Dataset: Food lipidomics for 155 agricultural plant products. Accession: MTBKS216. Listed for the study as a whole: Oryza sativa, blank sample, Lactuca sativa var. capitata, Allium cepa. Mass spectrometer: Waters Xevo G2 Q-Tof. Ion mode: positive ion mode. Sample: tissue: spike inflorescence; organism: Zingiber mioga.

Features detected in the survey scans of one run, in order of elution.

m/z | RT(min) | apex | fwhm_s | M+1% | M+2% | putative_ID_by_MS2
687.627 | 7.20 | 1.1e4 | 7 | 52 | 13 |
1128.874 | 7.21 | 4.3e3 | 8 | 41 | - |
1173.905 | 7.21 | 2.6e3 | 6 | - | - |
942.811 | 7.23 | 9.8e3 | 5 | 68 | 29 |
698.662 | 7.23 | 7.3e3 | 5 | 48 | - |
1127.873 | 7.23 | 6.6e3 | 6 | 75 | 27 |
698.667 | 7.25 | 5.9e3 | 8 | 59 | - |
1092.827 | 7.25 | 2.9e3 | 9 | 70 | - |
840.705 | 7.28 | 2.0e4 | 5 | 53 | 16 | TG 50:6, C53H90O6 [M+NH4]+
829.706 | 7.34 | 1.0e4 | 6 | - | - |
867.719 | 7.34 | 6.1e3 | 6 | 32 | - |
866.721 | 7.36 | 8.9e3 | 6 | 63 | - |
1012.843 | 7.36 | 4.7e3 | 7 | 74 | 19 |
1009.856 | 7.36 | 4.7e3 | 3 | - | - |
968.826 | 7.37 | 4.9e4 | 4 | 68 | 26 |
1010.863 | 7.37 | 5.5e3 | 4 | 50 | - |
658.602 | 7.37 | 3.7e3 | 7 | - | - |
973.782 | 7.37 | 2.5e3 | 6 | 82 | 19 |
616.564 | 7.39 | 3.5e4 | 6 | 43 | 10 | C40H74NO3+
657.590 | 7.39 | 4.4e3 | 6 | - | - |
918.807 | 7.41 | 1.2e4 | 6 | 74 | - |
892.736 | 7.44 | 3.3e5 | 7 | 64 | 22 | TG 54:8, C57H94O6 [M+NH4]+
934.772 | 7.44 | 2.2e4 | 5 | 50 | 16 |
933.764 | 7.44 | 2.2e4 | 5 | - | - |
920.768 | 7.44 | 5.7e3 | 5 | 50 | 24 |
1008.822 | 7.44 | 4.2e3 | 7 | 90 | - |
962.779 | 7.46 | 4.6e3 | 7 | 69 | - |
906.754 | 7.46 | 3.3e3 | 9 | - | - |
897.684 | 7.46 | 2.9e3 | 7 | - | - |
944.825 | 7.48 | 5.5e3 | 6 | 62 | - |
845.693 | 7.48 | 2.8e3 | 12 | 41 | - |
854.720 | 7.50 | 5.5e3 | 5 | 56 | 31 |
829.707 | 7.53 | 1.6e4 | 6 | 65 | 18 |
884.752 | 7.53 | 4.7e3 | 6 | - | - |
880.738 | 7.53 | 3.4e3 | 6 | 58 | - |
704.630 | 7.53 | 3.1e3 | 6 | - | - |
842.721 | 7.55 | 4.7e4 | 6 | 58 | 23 | TG 50:5, C53H92O6 [M+NH4]+
883.750 | 7.55 | 4.3e3 | 4 | - | - |
970.843 | 7.60 | 7.3e4 | 6 | 74 | 27 | C61H112NO7+
1011.870 | 7.60 | 6.6e3 | 4 | - | - |
1013.884 | 7.60 | 4.1e3 | 4 | - | - |
975.800 | 7.60 | 3.8e3 | 8 | 65 | - |
726.696 | 7.64 | 1.4e4 | 7 | 50 | - | DG 42:0, C45H88O5 [M+NH4]+
868.738 | 7.67 | 3.1e5 | 7 | 61 | 20 | TG 52:6, C55H94O6 [M+NH4]+
909.765 | 7.67 | 2.1e4 | 7 | 79 | - | C57H101N2O6+
920.827 | 7.67 | 1.0e4 | 7 | - | - |
873.694 | 7.67 | 3.4e3 | 7 | - | - |
894.753 | 7.70 | 5.4e5 | 8 | 61 | 21 |
936.790 | 7.70 | 2.6e4 | 8 | 43 | 17 |
1010.839 | 7.70 | 4.8e3 | 8 | - | - |
900.714 | 7.70 | 2.7e3 | 10 | - | - |
856.739 | 7.76 | 8.0e3 | 8 | - | - |
946.842 | 7.80 | 8.8e4 | 7 | 66 | 24 |
880.715 | 7.80 | 4.3e4 | 7 | 62 | - |
818.722 | 7.80 | 2.0e4 | 7 | 60 | - |
987.859 | 7.80 | 6.8e3 | 9 | 93 | - |
951.796 | 7.80 | 5.2e3 | 7 | 63 | - |
844.736 | 7.83 | 6.8e4 | 8 | 56 | 20 | TG 50:4, C53H94O6 [M+NH4]+
911.799 | 7.83 | 6.1e3 | 10 | - | - |
885.768 | 7.83 | 4.9e3 | 14 | - | - |
886.773 | 7.83 | 4.8e3 | 8 | 55 | 9 |
706.647 | 7.83 | 4.7e3 | 6 | - | - |
1013.883 | 7.83 | 2.6e3 | 12 | - | - |
644.595 | 7.86 | 4.3e4 | 8 | 52 | 12 | C42H78NO3+
766.649 | 7.86 | 4.0e4 | 8 | 64 | 21 |
972.858 | 7.86 | 3.2e4 | 8 | 70 | 29 |
685.622 | 7.86 | 7.2e3 | 8 | - | - |
883.756 | 7.86 | 3.1e3 | 18 | - | - |
870.752 | 7.93 | 6.2e5 | 8 | 58 | 19 | TG 52:5, C55H96O6 [M+NH4]+
911.782 | 7.93 | 3.1e4 | 6 | 91 | - | C57H103N2O6+
875.714 | 7.93 | 5.1e3 | 8 | - | - |
940.801 | 7.93 | 5.0e3 | 14 | - | - |
986.841 | 7.93 | 4.5e3 | 8 | - | - |
1000.855 | 7.93 | 2.8e3 | 8 | 99 | - |
910.783 | 7.97 | 3.1e3 | 10 | - | - |
944.821 | 7.97 | 2.9e3 | 12 | 39 | - |
896.768 | 8.00 | 6.6e5 | 8 | 60 | 20 | TG 54:6, C57H98O6 [M+NH4]+
937.796 | 8.00 | 3.2e4 | 8 | 88 | - | C59H105N2O6+
829.707 | 8.00 | 7.0e3 | 13 | 53 | 33 |
1012.852 | 8.00 | 6.3e3 | 10 | - | - |
924.798 | 8.00 | 5.9e3 | 13 | 90 | 32 |
966.810 | 8.00 | 4.4e3 | 6 | - | - |
1026.868 | 8.00 | 3.6e3 | 12 | 56 | 22 |
832.739 | 8.00 | 3.2e3 | 8 | - | - |
998.865 | 8.00 | 2.8e3 | 6 | - | - |
858.752 | 8.03 | 5.8e3 | 7 | 64 | - |
948.857 | 8.07 | 5.7e4 | 7 | 65 | 22 |
820.737 | 8.07 | 3.3e4 | 7 | 55 | - | TG 48:2, C51H94O6 [M+NH4]+
754.727 | 8.07 | 8.4e3 | 9 | 58 | - |
989.887 | 8.07 | 4.9e3 | 7 | - | - |
953.811 | 8.07 | 4.3e3 | 7 | 65 | - |
922.785 | 8.09 | 1.2e4 | 9 | 65 | - | C59H104NO6+
884.768 | 8.12 | 9.7e3 | 11 | 55 | - |
974.872 | 8.15 | 1.7e4 | 7 | 63 | - |
682.648 | 8.15 | 1.3e4 | 7 | 47 | 18 |
846.751 | 8.18 | 2.4e5 | 8 | 58 | 19 | TG 50:3, C53H96O6 [M+NH4]+
887.778 | 8.18 | 1.5e4 | 7 | - | - | C55H103N2O6+
888.789 | 8.18 | 1.4e4 | 9 | 49 | - |
872.768 | 8.22 | 8.3e5 | 8 | 59 | 19 |
913.796 | 8.22 | 3.7e4 | 8 | 84 | - |
988.854 | 8.22 | 5.0e3 | 10 | - | - |
877.730 | 8.22 | 4.5e3 | 8 | 42 | - |
916.810 | 8.22 | 4.5e3 | 10 | 38 | - |
1002.867 | 8.22 | 4.3e3 | 12 | - | - |
898.784 | 8.28 | 7.8e5 | 10 | 60 | 20 | TG 54:5, C57H100O6 [M+NH4]+
899.674 | 8.28 | 4.5e3 | 10 | - | - |
939.814 | 8.32 | 3.3e4 | 10 | 93 | - | C59H107N2O6+
903.743 | 8.32 | 5.8e3 | 11 | - | - |
1014.864 | 8.32 | 5.5e3 | 17 | - | - |
968.825 | 8.32 | 4.1e3 | 10 | 79 | - |
912.798 | 8.32 | 3.7e3 | 23 | - | - |
919.717 | 8.32 | 2.7e3 | 6 | 49 | - |
1028.885 | 8.32 | 2.6e3 | 13 | 85 | - |
950.872 | 8.35 | 5.4e3 | 7 | 76 | - |
676.601 | 8.39 | 6.6e4 | 11 | 52 | 14 |
924.801 | 8.39 | 3.6e4 | 9 | 71 | 29 | C59H106NO6+
381.351 | 8.39 | 3.2e4 | 9 | 32 | - |
822.752 | 8.39 | 2.0e4 | 13 | 50 | 18 | C51H100NO6+
860.770 | 8.39 | 6.2e3 | 13 | 59 | 58 |
886.784 | 8.43 | 1.3e4 | 9 | 61 | - | TG 53:4, C56H100O6 [M+NH4]+
977.895 | 8.43 | 7.3e3 | 9 | - | - |
848.767 | 8.46 | 3.2e5 | 8 | 57 | 19 | TG 50:2, C53H98O6 [M+NH4]+
890.804 | 8.46 | 2.0e4 | 9 | - | - |
964.854 | 8.46 | 4.7e3 | 9 | - | - |
978.882 | 8.46 | 4.0e3 | 6 | 41 | 13 |
889.795 | 8.50 | 1.9e4 | 8 | - | - | C55H105N2O6+
874.782 | 8.53 | 8.0e5 | 8 | 60 | 19 |
915.810 | 8.53 | 3.4e4 | 10 | 92 | - |
990.868 | 8.53 | 5.9e3 | 10 | 60 | - |
879.743 | 8.53 | 4.2e3 | 6 | - | - |
1002.904 | 8.56 | 3.4e4 | 8 | 70 | 30 |
900.798 | 8.60 | 6.2e5 | 11 | 62 | 20 |
690.617 | 8.60 | 1.6e4 | 13 | 57 | - |
831.718 | 8.60 | 1.3e4 | 8 | 55 | - |
395.366 | 8.60 | 9.3e3 | 8 | 28 | - |
941.830 | 8.63 | 2.8e4 | 11 | 89 | 36 |
905.756 | 8.63 | 5.2e3 | 13 | 66 | - |
1016.878 | 8.63 | 4.9e3 | 13 | 68 | - |
970.845 | 8.63 | 4.5e3 | 17 | 72 | - |
914.813 | 8.63 | 3.9e3 | 15 | - | - |
704.635 | 8.67 | 5.6e3 | 11 | - | - |
409.382 | 8.67 | 4.9e3 | 11 | 22 | - |
926.814 | 8.71 | 5.9e4 | 8 | 66 | 27 | TG 56:5, C59H104O6 [M+NH4]+
381.350 | 8.71 | 4.5e4 | 10 | 29 | - |
862.782 | 8.71 | 8.7e3 | 8 | - | - |
969.864 | 8.71 | 2.9e3 | 17 | - | - |
678.616 | 8.74 | 7.5e4 | 8 | 52 | 16 |
967.856 | 8.74 | 9.0e3 | 13 | - | - |
1340.203 | 8.74 | 7.2e3 | 8 | - | - |
383.365 | 8.77 | 1.4e4 | 10 | - | - |
888.798 | 8.77 | 1.2e4 | 15 | 60 | 29 | C56H106NO6+
824.767 | 8.77 | 5.6e3 | 8 | - | - |
850.781 | 8.81 | 1.8e5 | 9 | 62 | 20 |
891.811 | 8.81 | 1.3e4 | 9 | - | - |
892.820 | 8.81 | 1.2e4 | 7 | - | - |
888.808 | 8.81 | 3.8e3 | 21 | - | - |
1004.920 | 8.84 | 2.7e4 | 9 | 78 | - |
876.797 | 8.88 | 4.4e5 | 11 | 58 | 20 | TG 52:2, C55H102O6 [M+NH4]+
917.824 | 8.88 | 2.3e4 | 11 | 86 | - |
718.648 | 8.88 | 8.5e3 | 13 | 46 | - |
881.760 | 8.88 | 4.8e3 | 9 | - | - |
992.885 | 8.88 | 4.6e3 | 11 | 60 | 19 |
423.396 | 8.92 | 4.4e3 | 13 | - | - |
675.605 | 8.92 | 3.3e3 | 11 | 40 | - |
829.701 | 8.92 | 2.8e3 | 13 | 68 | - |
692.631 | 8.95 | 6.8e4 | 8 | 56 | 14 |
397.382 | 8.95 | 3.1e4 | 8 | 33 | - |
395.366 | 8.95 | 1.6e4 | 11 | 29 | - |
1367.237 | 8.95 | 4.5e3 | 8 | - | - |
902.813 | 8.99 | 3.2e5 | 13 | 63 | 22 | TG 54:3, C57H104O6 [M+NH4]+
1030.934 | 8.99 | 2.7e4 | 8 | 81 | 35 |
943.839 | 8.99 | 1.7e4 | 12 | - | - | C59H111N2O6+
944.850 | 8.99 | 1.7e4 | 12 | 42 | 19 |
907.772 | 8.99 | 5.5e3 | 10 | 48 | 9 |
1018.900 | 8.99 | 3.8e3 | 14 | 48 | - |
916.832 | 8.99 | 2.8e3 | 8 | - | - |
409.382 | 9.02 | 6.8e3 | 10 | 25 | 7 |
706.648 | 9.02 | 5.6e3 | 12 | 37 | - |
707.647 | 9.02 | 4.0e3 | 10 | - | - |
972.858 | 9.02 | 3.1e3 | 12 | 52 | - |
928.831 | 9.06 | 4.9e4 | 14 | 67 | 30 | TG 56:4, C59H106O6 [M+NH4]+
864.797 | 9.06 | 3.9e3 | 5 | - | - |
890.815 | 9.11 | 6.7e3 | 13 | 55 | - |
383.367 | 9.14 | 2.4e4 | 8 | 28 | 4 |
969.879 | 9.14 | 1.2e4 | 6 | 72 | 31 |
995.898 | 9.14 | 3.1e3 | 14 | 71 | - |
680.631 | 9.17 | 3.2e4 | 8 | 53 | 14 |
381.351 | 9.17 | 1.1e4 | 9 | 25 | - |
1343.231 | 9.17 | 2.8e3 | 8 | 81 | - |
1007.936 | 9.17 | 2.6e3 | 9 | - | - |
848.747 | 9.22 | 2.4e4 | 8 | 59 | - |
692.633 | 9.22 | 1.1e4 | 8 | - | - |
852.800 | 9.22 | 2.6e3 | 8 | - | - |
1032.954 | 9.26 | 2.6e4 | 7 | 64 | 23 |
720.664 | 9.26 | 1.3e4 | 7 | 47 | 13 |
878.815 | 9.30 | 1.1e5 | 8 | 59 | 20 | TG 52:1, C55H104O6 [M+NH4]+
831.721 | 9.30 | 2.9e4 | 9 | 59 | 12 |
431.351 | 9.30 | 1.5e4 | 8 | 30 | - |
423.397 | 9.30 | 1.4e4 | 10 | 34 | - |
920.854 | 9.30 | 6.1e3 | 7 | 50 | - |
954.846 | 9.30 | 5.8e3 | 8 | 74 | - |
830.712 | 9.30 | 4.2e3 | 10 | - | - |
694.648 | 9.34 | 6.5e4 | 9 | 51 | 14 |
397.382 | 9.34 | 5.0e4 | 9 | 36 | 5 |
909.789 | 9.34 | 3.3e3 | 10 | 75 | - |
904.832 | 9.37 | 1.5e5 | 11 | 61 | 22 | TG 54:2, C57H106O6 [M+NH4]+
946.869 | 9.37 | 8.0e3 | 9 | 39 | 20 |
945.861 | 9.37 | 7.8e3 | 12 | - | - |
1371.275 | 9.37 | 7.7e3 | 7 | 94 | 48 |
933.860 | 9.37 | 2.5e3 | 13 | - | - |
930.850 | 9.47 | 3.0e4 | 13 | 70 | 26 | TG 56:3, C59H108O6 [M+NH4]+
971.879 | 9.47 | 2.6e3 | 9 | - | - |
972.887 | 9.48 | 3.4e3 | 13 | 45 | - |
997.913 | 9.58 | 4.2e3 | 6 | 71 | 29 |
1034.969 | 9.61 | 2.8e3 | 6 | - | - |
956.861 | 9.61 | 7.8e3 | 6 | 72 | 29 |
383.367 | 9.65 | 5.2e3 | 5 | 42 | - |
906.847 | 9.77 | 2.5e4 | 6 | 61 | 22 | TG 54:1, C57H108O6 [M+NH4]+
948.884 | 9.77 | 2.7e3 | 6 | 43 | 16 |
982.883 | 9.78 | 3.7e3 | 5 | 63 | 29 |
423.397 | 9.79 | 4.3e3 | 7 | 32 | - |
982.875 | 9.80 | 3.3e3 | 5 | - | - |
933.866 | 9.83 | 8.0e3 | 11 | 34 | - |
397.383 | 9.85 | 1.1e4 | 8 | 27 | 4 |
696.662 | 9.85 | 3.2e3 | 4 | 36 | - |
932.863 | 9.88 | 1.2e4 | 11 | - | - | TG 56:2, C59H110O6 [M+NH4]+
1230.047 | 9.89 | 3.0e3 | 5 | 29 | - |
959.880 | 9.96 | 2.8e3 | 5 | 39 | - |
958.879 | 10.06 | 4.3e3 | 7 | - | - |
959.883 | 10.08 | 2.8e3 | 6 | 46 | - |
984.892 | 10.10 | 6.2e3 | 6 | 68 | - |
890.831 | 10.12 | 3.0e3 | 10 | - | - |
1232.060 | 10.17 | 6.5e3 | 5 | 39 | - |
1231.059 | 10.19 | 6.6e3 | 5 | - | - |
1010.912 | 10.26 | 3.5e3 | 6 | 63 | 26 |
934.880 | 10.28 | 3.7e3 | 6 | - | - |
960.896 | 10.40 | 5.4e3 | 5 | 58 | 23 |
986.910 | 10.44 | 3.4e3 | 6 | 67 | 40 |
1233.075 | 10.47 | 6.8e3 | 5 | 80 | 40 |
1012.928 | 10.60 | 7.8e3 | 6 | 77 | - |
1210.074 | 10.77 | 3.7e3 | 5 | 43 | 18 |
1244.058 | 10.78 | 4.3e3 | 7 | - | - |
1209.073 | 10.78 | 4.9e3 | 5 | - | - |
1245.062 | 10.80 | 3.8e3 | 7 | - | - |
989.929 | 10.90 | 3.3e3 | 5 | 44 | - |
988.925 | 10.92 | 4.9e3 | 6 | - | - |
1015.943 | 10.95 | 4.8e3 | 5 | - | - |
1014.941 | 10.97 | 5.8e3 | 6 | - | - |
1245.075 | 11.28 | 2.8e3 | 2 | 40 | 22 |
1244.056 | 11.31 | 4.0e3 | 9 | 67 | - |
759.573 | 12.87 | 4.0e3 | 2 | - | - |
756.552 | 12.87 | 2.5e3 | 2 | - | - |
